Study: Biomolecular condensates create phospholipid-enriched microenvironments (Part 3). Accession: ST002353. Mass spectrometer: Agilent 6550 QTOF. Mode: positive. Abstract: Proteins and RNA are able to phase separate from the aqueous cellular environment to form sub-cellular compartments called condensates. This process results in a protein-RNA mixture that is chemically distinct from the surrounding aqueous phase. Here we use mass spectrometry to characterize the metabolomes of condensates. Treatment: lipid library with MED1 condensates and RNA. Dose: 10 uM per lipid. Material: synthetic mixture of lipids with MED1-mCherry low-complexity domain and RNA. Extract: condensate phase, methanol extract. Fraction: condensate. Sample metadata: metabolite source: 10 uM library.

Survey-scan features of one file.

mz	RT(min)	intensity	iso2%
255.155	1.95	3.1e4	-
256.080	1.95	2.8e4	-
438.303	1.95	2.3e4	-
219.134	1.95	2.1e4	-
187.069	1.95	2.0e4	-
321.312	1.95	1.9e4	-
255.228	1.95	1.9e4	-
307.201	1.95	1.8e4	-
241.212	1.95	1.8e4	-
254.167	1.95	1.7e4	-
169.083	1.95	1.7e4	-
272.183	1.95	1.7e4	-
252.140	1.95	1.7e4	-
279.154	1.95	1.7e4	-
391.280	1.95	1.6e4	-
257.172	1.95	1.5e4	-
462.269	1.95	1.5e4	-
601.441	1.95	1.5e4	-
243.156	1.95	1.5e4	-
271.223	1.95	1.5e4	-
260.180	1.95	1.5e4	-
299.255	1.95	1.5e4	-
308.198	1.95	1.5e4	-
149.057	1.95	1.4e4	-
285.239	1.95	1.4e4	-
257.213	1.95	1.4e4	-
291.259	1.95	1.3e4	-
307.295	1.95	1.3e4	-
283.260	1.95	1.2e4	-
297.275	1.95	1.2e4	-
424.285	1.95	1.2e4	-
265.143	1.95	1.1e4	-
249.107	1.95	1.1e4	-
502.301	1.95	1.0e4	-
223.164	1.95	1.0e4	-
321.164	1.95	1.0e4	-
287.218	1.95	9.7e3	-
301.234	1.95	9.1e3	-
318.154	1.95	9.0e3	-
277.177	1.97	3.2e4	-
351.223	1.97	3.2e4	-
510.311	1.97	2.8e4	-
269.207	1.97	2.6e4	-
256.156	1.97	2.3e4	-
201.084	1.97	2.2e4	-
255.192	1.97	2.2e4	-
305.189	1.97	2.1e4	-
908.655	1.97	2.0e4	-
241.177	1.97	1.9e4	-
269.244	1.97	1.9e4	-
432.236	1.97	1.9e4	-
313.234	1.97	1.8e4	-
287.180	1.97	1.5e4	-
213.145	1.97	1.5e4	-
213.181	1.97	1.5e4	-
272.219	1.97	1.4e4	-
308.195	1.97	1.4e4	-
95.083	1.97	1.4e4	-
292.113	1.97	1.4e4	-
181.120	1.97	1.2e4	-
241.141	1.97	1.2e4	-
752.517	1.97	1.1e4	-
171.135	1.97	1.1e4	-
199.131	1.97	1.1e4	-
217.080	1.97	1.1e4	-
327.212	1.97	1.0e4	-
332.054	1.97	1.0e4	-
185.113	1.97	9.6e3	-
401.218	1.97	9.0e3	-
363.233	1.99	1.6e4	-
474.233	1.99	8.8e3	-
229.140	2.00	3.8e4	-
690.498	2.00	3.4e4	-
238.141	2.00	2.8e4	-
297.239	2.00	2.3e4	-
227.160	2.00	2.3e4	-
341.223	2.00	2.2e4	-
267.153	2.00	1.9e4	-
207.063	2.00	1.8e4	-
329.094	2.00	1.8e4	-
429.320	2.00	1.6e4	-
266.167	2.00	1.6e4	-
167.104	2.00	1.5e4	-
123.078	2.00	1.5e4	-
283.223	2.00	1.5e4	-
227.123	2.00	1.4e4	-
279.228	2.00	1.3e4	-
230.139	2.00	1.2e4	-
325.269	2.00	1.1e4	-
269.173	2.00	1.1e4	-
137.093	2.00	1.1e4	-
257.097	2.00	1.1e4	-
229.106	2.00	1.0e4	-
497.348	2.00	9.9e3	-
163.071	2.00	9.7e3	-
302.194	2.00	9.7e3	-
235.127	2.00	9.4e3	-
572.919	2.00	9.3e3	-
225.111	2.00	9.3e3	-
254.208	2.00	9.2e3	-
415.211	2.02	3.8e4	-
284.168	2.02	3.6e4	-
850.613	2.02	2.0e4	-
487.363	2.02	1.4e4	-
354.283	2.02	1.1e4	-
670.472	2.02	1.1e4	-
421.277	2.02	1.0e4	-
473.263	2.02	1.0e4	-
354.228	2.04	2.9e4	-
264.141	2.04	2.1e4	-
334.192	2.04	1.1e4	-
214.178	2.04	9.6e3	-
321.200	2.04	9.2e3	-
186.109	2.04	8.5e3	-
332.209	2.05	3.9e4	-
160.058	2.05	3.8e4	-
632.456	2.05	3.7e4	-
832.635	2.05	2.6e4	-
372.237	2.05	1.5e4	-
285.203	2.05	1.5e4	-
375.229	2.05	1.4e4	-
281.245	2.05	1.3e4	-
285.131	2.05	1.2e4	-
278.174	2.05	1.1e4	-
311.292	2.05	1.0e4	-
135.114	2.05	9.8e3	-
301.207	2.05	9.7e3	-
344.198	2.05	9.1e3	-
397.261	2.05	9.0e3	-
621.427	2.05	7.9e3	-
254.048	2.07	5.9e4	-
59.057	2.07	4.8e4	-
227.178	2.07	4.0e4	-
235.091	2.07	3.9e4	-
381.984	2.07	3.7e4	-
536.413	2.07	2.8e4	-
259.152	2.07	2.7e4	-
773.595	2.07	2.5e4	-
290.158	2.07	2.4e4	-
262.167	2.07	1.8e4	-
429.323	2.07	1.6e4	-
271.187	2.07	1.5e4	-
254.165	2.07	1.4e4	-
543.898	2.07	1.2e4	-
299.191	2.07	1.1e4	-
302.237	2.07	1.1e4	-
337.191	2.07	1.1e4	-
365.193	2.07	1.1e4	-
213.110	2.07	1.1e4	-
318.200	2.07	1.0e4	-
247.091	2.07	1.0e4	-
382.218	2.07	1.0e4	-
262.101	2.07	9.9e3	-
540.371	2.07	9.4e3	-
210.113	2.07	9.2e3	-
218.136	2.07	9.0e3	-
411.291	2.07	9.0e3	-
246.132	2.07	8.9e3	-
114.089	2.08	4.1e4	-
148.057	2.08	2.9e4	-
230.172	2.08	2.6e4	-
317.055	2.08	2.3e4	-
361.217	2.08	2.2e4	-
317.198	2.08	2.2e4	-
211.129	2.08	2.0e4	-
267.119	2.08	1.9e4	-
255.121	2.08	1.7e4	-
132.063	2.08	1.5e4	-
301.136	2.08	1.4e4	-
383.981	2.08	1.3e4	-
307.195	2.08	1.3e4	-
299.220	2.08	1.3e4	-
283.185	2.08	1.3e4	-
151.071	2.08	1.2e4	-
243.121	2.08	1.1e4	-
234.134	2.08	1.1e4	-
301.211	2.08	1.0e4	-
335.208	2.08	1.0e4	-
355.283	2.08	9.5e3	-
266.208	2.10	3.5e4	-
154.084	2.10	3.2e4	-
276.143	2.10	2.8e4	-
514.372	2.10	2.4e4	-
260.162	2.10	2.3e4	-
400.235	2.10	1.8e4	-
109.098	2.10	1.4e4	-
198.182	2.10	1.3e4	-
371.313	2.10	1.3e4	-
482.330	2.10	1.2e4	-
111.041	2.10	1.1e4	-
179.104	2.10	1.1e4	-
307.149	2.10	1.1e4	-
1010.720	2.10	1.0e4	-
278.124	2.10	1.0e4	-
339.287	2.10	9.2e3	-
267.227	2.10	8.3e3	-
763.559	2.10	8.1e3	-
574.415	2.12	4.4e4	-
215.124	2.12	3.5e4	-
339.235	2.12	3.0e4	-
